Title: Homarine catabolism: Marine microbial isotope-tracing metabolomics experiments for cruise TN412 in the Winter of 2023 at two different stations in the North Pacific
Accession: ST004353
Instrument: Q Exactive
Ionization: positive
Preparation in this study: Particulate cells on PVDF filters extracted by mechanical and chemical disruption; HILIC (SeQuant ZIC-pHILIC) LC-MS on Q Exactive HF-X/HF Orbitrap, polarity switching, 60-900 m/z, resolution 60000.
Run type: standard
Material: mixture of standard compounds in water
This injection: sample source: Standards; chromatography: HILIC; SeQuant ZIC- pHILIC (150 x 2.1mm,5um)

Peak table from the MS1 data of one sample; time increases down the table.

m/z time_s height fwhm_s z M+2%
87.056 716 1.1e5 20 - -
177.025 716 7.7e4 14 - -
178.963 716 5.2e4 50 - -
116.035 716 4.5e4 17 - -
259.148 716 3.7e4 18 - -
189.123 716 3.2e4 12 - -
61.040 716 3.1e5 82 - -
196.057 716 5.8e4 17 - -
209.042 716 3.6e4 15 - -
261.946 716 3.5e4 23 - -
114.128 716 3.4e4 32 - -
316.188 716 2.8e4 23 - -
203.115 717 2.9e5 15 2 -
341.104 717 3.0e4 42 - -
302.925 717 2.8e4 24 - -
217.005 717 2.6e4 23 - -
169.050 718 5.4e4 12 - -
144.102 718 2.9e4 9 - -
87.045 720 4.0e4 23 - -
201.028 721 4.8e4 24 - -
187.945 721 4.5e4 23 - -
188.942 721 4.1e4 24 - -
109.102 721 3.6e4 55 - -
146.093 721 2.7e4 7 - -
195.123 721 2.6e4 28 - -
204.087 722 1.0e5 13 - -
212.074 722 7.1e4 25 - -
186.076 722 2.7e4 7 - -
246.932 722 2.7e4 16 - -
94.546 723 6.1e4 16 - -
400.244 723 3.4e4 28 - -
267.977 723 2.9e4 21 - -
140.969 723 2.7e4 12 - -
158.154 723 2.7e4 30 - -
245.935 723 2.6e4 11 - -
410.166 725 5.7e4 10 - -
97.005 726 7.3e4 16 - -
95.050 727 9.1e4 8 - -
173.043 727 7.3e4 10 - -
407.040 727 3.9e4 15 - -
87.092 727 3.2e4 34 - -
152.071 727 2.7e4 13 - -
151.035 727 2.5e4 11 - -
88.076 728 2.9e5 57 - -
122.072 728 1.7e5 19 - -
367.060 728 1.2e5 14 - -
60.058 728 5.3e4 15 - -
367.048 728 3.6e4 14 - -
139.098 728 2.9e4 24 - -
163.098 728 2.8e4 17 - -
389.042 728 2.6e4 7 - -
85.029 729 7.3e4 12 - -
224.014 729 4.4e4 15 - -
408.074 729 4.4e4 12 - -
274.274 729 4.0e4 19 - -
245.051 729 2.8e4 12 - -
127.039 730 1.1e5 12 - -
97.029 730 1.0e5 9 - -
381.080 730 6.0e4 10 - -
180.087 730 5.5e4 12 - -
387.088 730 5.3e4 15 - -
343.124 730 4.7e4 11 - -
216.095 730 4.5e4 16 - -
163.060 730 4.4e4 14 - -
289.092 730 3.7e4 10 - -
421.063 730 3.3e4 10 - -
576.194 731 2.4e5 10 1 -
325.113 731 1.1e5 9 - -
145.050 731 9.2e4 13 - -
113.110 731 9.1e4 5 - -
387.075 731 6.9e4 13 1 -
198.097 731 4.3e4 12 - -
388.181 731 3.5e4 8 - -
164.136 731 2.9e4 95 - -
423.055 731 2.6e4 8 - -
137.082 732 2.9e4 30 - -
60.058 733 4.6e4 5 - -
112.051 733 3.1e4 12 - -
150.014 734 3.3e4 18 - -
113.110 735 8.9e4 9 - -
69.034 735 2.7e4 15 - -
107.054 736 3.2e4 16 - -
234.185 736 3.1e4 31 - -
168.012 737 5.2e4 13 - -
189.994 737 4.2e4 14 - -
112.051 737 3.3e4 7 - -
193.134 737 2.8e4 66 - -
132.077 738 5.8e4 20 - -
532.142 738 3.7e4 6 - -
245.983 738 3.2e4 8 - -
88.040 739 6.4e4 13 - -
231.040 740 1.8e5 10 1 -
230.006 740 1.2e5 10 1 -
212.008 740 1.1e5 9 - -
247.017 740 4.2e4 10 - -
169.041 740 3.3e4 13 - -
83.038 740 2.9e4 14 - -
401.114 741 1.1e5 8 - -
126.022 741 4.4e4 10 - -
269.998 741 4.3e4 9 - -
379.132 741 3.0e4 9 - -
568.150 741 2.6e4 6 - -
167.068 741 2.6e4 18 - -
206.000 741 2.5e4 10 - -
60.058 742 5.7e4 8 - -
101.027 742 4.9e4 6 - -
335.080 742 2.8e4 5 - -
76.040 743 2.5e5 13 - -
192.087 743 3.1e4 9 - -
180.062 744 6.7e4 10 - -
216.095 744 5.6e4 18 - -
237.019 744 3.1e4 8 - -
197.042 744 2.7e4 11 - -
95.050 744 9.8e4 13 - -
377.043 744 6.5e4 20 - -
177.994 744 4.2e4 15 - -
111.044 744 3.5e4 14 - -
157.050 744 3.1e4 11 - -
118.035 745 5.1e4 37 - -
91.543 745 2.9e4 41 - -
83.018 746 2.7e4 21 - -
95.050 747 1.3e5 5 - -
330.073 747 7.2e4 10 - -
330.061 747 3.5e4 11 - -
377.056 748 1.1e5 19 - -
396.395 748 2.5e4 40 - -
61.040 749 2.7e5 9 - -
113.110 749 9.4e4 39 - -
399.064 749 4.5e4 20 - -
223.097 749 3.6e4 81 - -
97.089 750 3.5e4 60 - -
132.966 750 2.6e4 20 - -
290.269 751 3.3e4 23 - -
265.177 751 3.2e4 64 - -
131.118 751 3.0e4 41 - -
232.004 752 6.5e4 9 - -
192.024 752 6.3e4 7 - -
60.058 752 5.9e4 11 - -
252.083 752 3.8e4 7 - -
105.045 752 3.1e4 117 - -
343.296 752 3.0e4 23 - -
187.945 752 2.9e4 32 - -
260.113 752 2.8e4 13 - -
165.051 752 2.7e4 5 - -
267.977 752 2.6e4 17 - -
102.055 753 1.6e5 14 - -
233.039 753 1.1e5 9 - -
154.948 753 8.0e4 41 - -
211.057 753 6.5e4 11 - -
399.025 753 5.3e4 15 - -
227.034 753 3.0e4 8 - -
123.067 753 2.8e4 55 - -
216.095 754 5.2e4 29 - -
214.006 754 3.0e4 9 - -
101.035 754 2.6e4 12 - -
160.013 754 2.5e4 34 - -
217.089 755 6.8e4 85 - -
291.029 755 3.4e4 9 - -
159.016 755 2.8e4 9 - -
143.011 756 2.8e4 32 - -
137.984 757 7.4e4 6 - -
94.546 757 7.1e4 21 - -
199.181 757 3.0e4 74 - -
225.021 757 9.1e4 46 - -
102.034 757 7.3e4 134 - -
238.065 757 6.0e4 8 - -
133.097 757 3.9e4 11 - -
157.980 757 2.8e4 66 - -
221.987 757 2.8e4 16 - -
240.998 757 2.6e4 31 - -
95.050 758 1.1e5 14 - -
202.071 758 5.1e4 21 - -
223.987 758 5.0e4 23 - -
169.050 758 4.4e4 10 - -
160.074 758 4.1e4 10 - -
141.066 758 3.8e4 17 - -
80.980 758 3.6e4 12 - -
150.027 758 3.4e4 63 - -
227.053 758 3.0e4 13 - -
98.061 758 3.0e4 12 - -
260.047 758 2.6e4 9 - -
70.066 759 1.9e5 12 - -
116.071 759 1.6e5 12 - -
239.099 759 8.3e4 11 - -
269.011 759 4.4e4 50 - -
255.076 759 3.1e4 11 - -
200.103 759 2.6e4 8 - -
61.040 760 2.8e5 5 - -
114.055 760 1.1e5 12 - -
94.546 760 5.4e4 16 - -
130.098 760 2.8e4 14 - -
183.161 760 2.8e4 22 - -
177.100 761 7.6e4 10 - -
220.067 761 4.2e4 11 - -
86.061 762 1.4e5 484 - -
115.087 762 1.1e5 11 - -
75.056 763 2.4e5 31 - -
60.064 763 1.7e5 392 - -
287.062 763 4.1e4 9 - -
344.018 763 2.7e4 11 - -
